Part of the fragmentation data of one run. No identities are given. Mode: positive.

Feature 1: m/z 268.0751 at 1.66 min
strong (>30%): 113.9634 131.9725 181.0432 182.0505 226.0158 244.0297 268.0777
medium (5-30%): 84.0779 85.0987 86.1023 87.0566 89.9422 100.9668 111.9817 112.9675 117.9360 119.9743 129.9989 130.0631 131.0678 132.9813 141.0004 141.0586 148.9973 151.0668 158.1170 159.0102 173.1306 193.1712 204.1158 225.9739 227.0178 243.1489 249.2618 266.1425 266.2235

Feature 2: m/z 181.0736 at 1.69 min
strong (>30%): 181.0753
medium (5-30%): 106.0283 113.9619 124.0486 125.0410 135.0526 138.1089 141.9615 157.9683 159.9651
weak (<5%): 90.9392 118.0325 121.0306 121.0576 129.8548 131.9725 136.0780 139.9604 140.9610 141.0238 149.0505 155.0315 159.9365 163.1058 176.9785 177.9840

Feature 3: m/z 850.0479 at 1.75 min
strong (>30%): 808.0021
medium (5-30%): 175.0329 175.9876 245.9370 319.9368 543.9656 675.9948 808.9836 850.0432
weak (<5%): 203.0438 208.0320 216.9513 227.0845 228.1008 244.9254 248.9143 250.9196 265.0007 274.9768 294.8355 297.9301 359.9467 429.9412 471.9617 478.0451 492.0529 494.9951 500.9933 506.7299 516.1537 523.9568 563.9556 578.0552 605.1014 675.1565 792.0065

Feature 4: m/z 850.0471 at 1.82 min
strong (>30%): 808.0010
medium (5-30%): 245.9325 319.9314 411.9371 523.9538 563.9485 658.7253 675.9789 809.0104 809.9898 850.0487
weak (<5%): 215.9727 224.0299 232.9171 270.9594 298.0869 299.9342 322.1937 340.9265 357.9829 389.0744 409.9696 435.1208 442.9263 458.0363 548.9493 561.9892 623.9571 645.1333 660.9020 670.8997 692.0069 706.5984 709.9464 807.5197 811.0178

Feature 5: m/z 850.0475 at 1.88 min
strong (>30%): 808.0013
medium (5-30%): 309.0849 312.9748 339.9356 590.1685 675.9789 808.9595 809.0026 850.0562
weak (<5%): 134.0190 154.9998 193.9988 196.9786 202.9606 232.0420 232.9257 245.9487 247.9313 248.8534 253.0860 254.8983 275.0724 276.9572 287.1024 288.0023 305.0266 312.1498 312.2663 328.9792 391.9483 602.6142 614.9468 634.0787 669.1127 676.1746 695.9415

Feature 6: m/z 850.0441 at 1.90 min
strong (>30%): 808.0002
medium (5-30%): 185.9449 228.8969 246.9162 276.0612 287.1043 309.0774 358.0304 523.9594 584.1505 589.1654 655.9835 675.9695 809.0103 850.0456
weak (<5%): 133.9839 165.9409 184.0755 221.9585 227.9224 228.9164 236.9571 251.8916 266.0170 302.0477 307.0401 322.9306 336.9579 447.4312 563.9543 571.9852 583.1655 588.1694 593.6559 627.2167 807.9120

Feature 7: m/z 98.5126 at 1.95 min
strong (>30%): 87.0051
medium (5-30%): 77.9976 80.9920 87.0292 96.0128

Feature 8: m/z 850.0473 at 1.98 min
strong (>30%): 808.0008
medium (5-30%): 232.9871 808.9994 850.0471
weak (<5%): 175.9882 228.9084 232.9324 236.9567 243.9478 318.9389 319.9386 339.9428 391.0140 431.9343 438.0256 442.9818 451.9683 675.9858 807.9269 810.0021

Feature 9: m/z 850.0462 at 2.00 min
strong (>30%): 808.0008
medium (5-30%): 232.9847 245.9368 248.9147 299.9269 543.9629 675.9840 808.9986 809.9988 850.0508
weak (<5%): 227.9229 246.9227 247.9320 297.9275 319.9376 359.9447 368.9793 420.9985 431.9425 442.9858 471.9623 563.9679 601.0425 808.8059

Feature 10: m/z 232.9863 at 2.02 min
strong (>30%): 232.9847
medium (5-30%): 96.9977 118.0625 125.9348 146.0631 148.1021 151.0649 153.0069 153.0282 168.0744 181.1277 190.9603

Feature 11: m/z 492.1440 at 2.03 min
strong (>30%): 149.0711 168.0450 316.1097 492.1450
medium (5-30%): 146.0609 154.0818 160.0291 175.0860 181.0160 192.8544 199.0286 210.9641 210.9817 218.9867 237.0491 245.9797 262.9825 266.0408 277.9724 280.1064 282.1210 283.1347 284.1388 317.1189 325.1087 344.0670 344.1422 353.0441 358.1224 390.0480 391.0049 408.0559 426.0562 444.0110 450.0966 472.9949

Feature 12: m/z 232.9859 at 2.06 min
strong (>30%): 232.9891
medium (5-30%): 84.9591 95.0892 125.9403 147.9824 153.0278 164.8792 181.0377 185.0732
weak (<5%): 116.0522 162.9707

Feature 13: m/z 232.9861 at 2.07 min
strong (>30%): 232.9870
medium (5-30%): 84.9615 86.9614 125.9855 127.0779 153.0276 154.0039 154.0275 163.9880 165.0880 175.0161 204.0538 206.9421 211.9404 215.1067
weak (<5%): 228.9586

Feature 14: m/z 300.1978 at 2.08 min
strong (>30%): 143.0939 193.1414
medium (5-30%): 85.0671 107.0556 120.0441 123.1199 136.9317 140.1383 159.0653 162.0742 169.0961 174.1258 187.9791 195.0272 198.0559 202.1187 206.1487 216.1247 217.0640 221.1223 232.9582 234.1765 245.1638 246.1540 250.1566 256.0478 259.1048 259.9466 272.1793 273.8826 275.0707 281.1297 283.2661 284.0622 284.2381 298.1307

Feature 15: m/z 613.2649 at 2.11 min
strong (>30%): 437.2363 613.2675
medium (5-30%): 95.0518 438.2400 480.0495
weak (<5%): 89.0584 129.1054 143.0020 147.0720 178.1241 195.1084 221.0663 232.9835 240.0919 295.1147 299.0739 307.0690 343.0127 353.9350 371.0837 383.0429 436.9594 437.0776 444.0156 444.9548 453.0853 461.9790 462.8715 477.9955 487.2227 493.1087 497.2681 518.7691 519.0428 537.2933 610.2893

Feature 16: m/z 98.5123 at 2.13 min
strong (>30%): 87.0045
medium (5-30%): 78.0003 96.0148 97.0098

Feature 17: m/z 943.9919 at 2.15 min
strong (>30%): 943.9904
medium (5-30%): 118.0885 171.1118 173.0908 178.0577 188.0383 209.0781 210.0932 240.9080 273.0833 283.1518 293.9774 302.0847 329.1616 391.0987 407.1823 427.0587 445.0741 484.0742 496.9274 561.7365 563.0775 606.1829 657.9073 662.1207 665.9990 715.4479 790.4943 827.9172 876.7781 902.0281 917.3262
weak (<5%): 300.1520 444.7874 772.0084 930.8452

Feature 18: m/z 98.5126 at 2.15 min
strong (>30%): 87.0041
medium (5-30%): 78.0010 79.0003 86.9880 90.9465 94.9882 96.0059

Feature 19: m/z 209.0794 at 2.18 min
strong (>30%): 125.9885 168.9474 209.0823
medium (5-30%): 96.0445 99.0069 104.0711 106.9849 121.0685 135.0475 139.0350 145.0998 145.9639 148.9517 149.9910 159.0314 167.0546 167.1112 168.1410 168.8459 172.0374 175.0284 178.0156 180.0797 181.1336 186.9293 190.1190 193.0842
weak (<5%): 168.0709 169.1325 191.0649

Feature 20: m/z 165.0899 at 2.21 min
strong (>30%): 84.9596 165.0905
medium (5-30%): 109.0707 122.0056 131.0034 135.0556 149.0731 156.9575 159.0161

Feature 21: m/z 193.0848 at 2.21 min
strong (>30%): 82.8716 99.0036 135.0468 150.0893 193.0837
medium (5-30%): 88.0834 112.0882 113.0583 128.1071 132.0051 149.0936 150.0273 151.0333 151.1163 154.9312 168.9112 183.0627

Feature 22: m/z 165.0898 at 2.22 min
strong (>30%): 165.0885
medium (5-30%): 85.0288 90.9480 92.0145 105.0903 121.0862 130.0334 134.0338 135.0573 149.0447 152.0756 153.0546 158.9950 163.0653

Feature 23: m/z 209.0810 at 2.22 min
strong (>30%): 106.9889 110.0602 122.0465 124.9246 126.9951 133.0539 135.0464 145.0329 146.0941 154.0815 166.1124 167.0307 167.1146 169.0421 179.0038 179.0232 181.1388 183.1503 190.0100 193.1239 209.0819
medium (5-30%): 109.8743

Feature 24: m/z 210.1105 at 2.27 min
strong (>30%): 87.0433 95.0845 97.0301 118.9640 119.0843 123.0836 126.9976 133.0168 138.1248 143.9644 148.9780 149.0215 152.0725 154.9707 167.1002 168.9478 169.0186 172.9745 180.0278 180.0827 189.0003 191.0031 191.0682 193.0896
medium (5-30%): 111.0005

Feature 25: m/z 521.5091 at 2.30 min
strong (>30%): 498.4964 507.5034
medium (5-30%): 95.0116 202.0939 208.1796 223.0645 231.9938 235.0103 235.1299 242.0960 251.1354 266.0074 274.8300 293.9390 300.1302 325.0961 326.1371 335.1670 376.2064 401.8503 442.4991 442.9932 444.8647 453.9676 463.0804 477.0360 485.3713 498.4471 499.1855 503.1551 508.0036 508.1683 509.4865 516.5010 516.9940 519.0161

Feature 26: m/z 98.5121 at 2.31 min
strong (>30%): 87.0029 96.0092
medium (5-30%): 77.9996 88.0205 90.9481

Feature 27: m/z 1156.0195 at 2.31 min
strong (>30%): 235.0172 943.9927
medium (5-30%): 170.0583 236.0187 253.0273 263.0847 274.0236 291.2332 335.9634 468.6719 539.0190 650.3519 792.9099 810.9479 864.9189 911.5274 922.9059 943.9211 944.9882
weak (<5%): 231.0551 234.1164 237.0277 362.9001 434.4773 550.9199 606.9174 677.9873 686.6816 754.9216 756.8615 800.8605 845.5338 851.3057 866.9739 949.8389 971.3122

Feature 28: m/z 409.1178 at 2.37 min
strong (>30%): 302.0212 407.2220 409.1194
medium (5-30%): 165.0904 168.9866 178.9775 179.0572 185.0511 187.0597 192.1025 193.0534 200.0244 212.8888 219.1042 231.0240 237.0938 237.9652 258.0286 263.0821 276.0727 279.1109 288.1943 299.1360 303.0222 304.0064 305.0204 318.9418 325.2148 332.0685 340.9935 343.9816 348.0678 349.1081 362.2497 366.0693 391.1124

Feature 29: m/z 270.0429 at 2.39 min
strong (>30%): 85.0268 151.0979 152.0746 154.9621 170.9912 190.9979 201.0445 203.0785 211.0018 228.9285 246.0303 247.0301 251.1396 265.0381
medium (5-30%): 97.1082 101.0600 125.0217 129.9310 130.9993 149.0960 153.9642 163.1519 164.0552 181.0875 196.0296 197.0727 206.9853 213.0414 216.0569 229.0154 229.0490 250.2613 253.1908 268.1464

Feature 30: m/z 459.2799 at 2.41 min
strong (>30%): 89.0596 133.0845 265.1714 283.1071 312.0822 367.1685
medium (5-30%): 130.0641 132.0759 171.0758 175.0959 197.0455 205.1330 208.0693 221.1372 230.9758 231.0520 243.1231 248.9977 253.1110 261.9776 263.0434 269.0118 313.0582 315.0784 330.0431 343.0072 359.1303 365.9567 389.2700 398.0724 400.0933 413.0013 418.1948 421.8295 436.3899 439.1653

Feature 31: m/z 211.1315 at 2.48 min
strong (>30%): 211.1317
medium (5-30%): 80.9925 95.0855 119.0875 126.9977 146.9953 151.1210 155.1045 162.0094 163.0725 166.1659 188.9901 192.1173 193.0413

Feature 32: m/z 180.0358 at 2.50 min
strong (>30%): 180.0354
medium (5-30%): 120.9889 123.0411 125.0225 130.0472 132.0847 135.0047 156.0526 157.9544 160.9921 165.0089

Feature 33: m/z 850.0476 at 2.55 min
strong (>30%): 808.0024
medium (5-30%): 227.9279 228.9134 244.9888 248.9215 463.9502 478.3865 655.9572 675.9730 807.9023 809.0233 850.0521
weak (<5%): 189.9424 224.2047 230.9260 235.9499 236.9538 245.9408 246.0656 250.9509 304.9246 327.9856 339.0916 357.9511 359.9563 385.2305 400.4904 422.0875 429.8291 465.1987 472.9459 501.0313 504.1159 573.9608 676.9382 693.9749

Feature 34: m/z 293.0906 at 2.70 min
strong (>30%): 293.0881
medium (5-30%): 82.9445 86.9632 119.0489 162.1263 201.0715 202.1086 207.1066 212.9768 249.9851 251.9678 259.1541 272.1152 275.1279 279.0113
weak (<5%): 120.0566 126.0898 139.0099 140.0748 141.0911 161.0591 178.0900 194.0246 202.9888 235.0986 241.0477 253.0242 269.0383 271.0587 273.0543 281.1103 291.1963

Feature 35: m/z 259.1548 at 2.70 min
strong (>30%): 155.0721 173.0802 174.0866 259.1512
medium (5-30%): 84.9589 100.0394 109.0666 127.0420 128.9851 133.1031 137.0600 137.0940 138.0633 144.0694 169.0787 170.0515 173.0279 173.9651 179.0707 183.1321 186.1249 191.0647 191.0908 196.1716 198.9959 199.9782 209.0833 213.0106 215.0508 216.0156 219.0255 219.9635 236.0019 237.0091 240.1281 242.1185

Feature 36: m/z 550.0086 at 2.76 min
strong (>30%): 526.9966 527.5112
medium (5-30%): 82.9449 115.9582 119.9566 131.0000 131.0865 133.9682 159.0943 168.9873 191.0991 195.1046 204.1432 210.9531 230.1367 245.9327 247.9324 264.9896 269.0612 287.9263 292.8876 316.8766 340.9351 379.1043 393.0718 433.4667 470.9790 471.0182 471.4754 488.5059 507.4823 515.4752 526.5038 527.9926 528.0284 547.3267

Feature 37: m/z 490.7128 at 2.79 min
strong (>30%): 490.7125
medium (5-30%): 110.0744 184.9485 283.1138 296.1628 332.9108 366.1975 377.0320 403.0984 428.1642 448.1068 483.7252 484.7117
weak (<5%): 161.9841 193.0519 229.1621 242.0446 255.1981 280.9582 286.0735 309.1757 316.1287 340.1245 341.0879 346.0874 353.1044 372.0893 375.1108 388.1572 398.2028 419.1305 435.0894 437.2200 464.1543 469.2384 475.1641

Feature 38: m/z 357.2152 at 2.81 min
strong (>30%): 250.1541 357.2157
medium (5-30%): 99.0455 102.0939 115.0391 123.1154 125.1144 140.1504 143.0944 159.0689 184.1313 190.9686 202.1089 216.1258 217.1264 229.1384 263.1567 283.1795 291.2074 294.1288 300.1554
weak (<5%): 80.8825 81.0702 89.0588 136.0863 145.0520 155.1074 158.0850 160.0649 193.0520 194.0218 245.1470 261.0242 302.0998 309.1039 355.2146

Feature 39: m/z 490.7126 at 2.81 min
strong (>30%): 490.7112
medium (5-30%): 110.0727 132.0232 132.1023 146.0558 169.0617 170.0578 185.0695 198.0546 202.1294 220.0477 228.0286 247.1212 247.1462 258.0589 299.1527 308.0777 318.8965 320.1996 367.2586 372.9606 377.0201 383.0970 413.9171 419.8062 420.1417 423.0798 434.1840 436.1448 448.9400 465.9570 481.1904 481.2141 483.7080 488.2852 488.7729

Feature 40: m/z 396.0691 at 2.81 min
strong (>30%): 168.0480 316.1125
medium (5-30%): 134.0452 136.0748 137.0858 149.0734 278.1976 317.1168
weak (<5%): 95.0861 130.0478 150.0760 152.8894 161.0739 168.0138 169.0506 180.0377 188.9410 195.0989 201.1181 224.1111 228.8630 252.1595 263.0992 266.8604 283.1349 290.0138 316.0596 316.1711 318.1072 337.0122 343.1074 348.1935 353.0531 376.6501 377.1249 385.1434

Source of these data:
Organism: Homo sapiens
Instrument: maXis 4G
Preparation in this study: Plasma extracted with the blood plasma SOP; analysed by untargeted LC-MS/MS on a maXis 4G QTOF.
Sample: clinical group: liver cirrhosis; material: blood plasma
Project: Nobel twin study blood plasma
MassIVE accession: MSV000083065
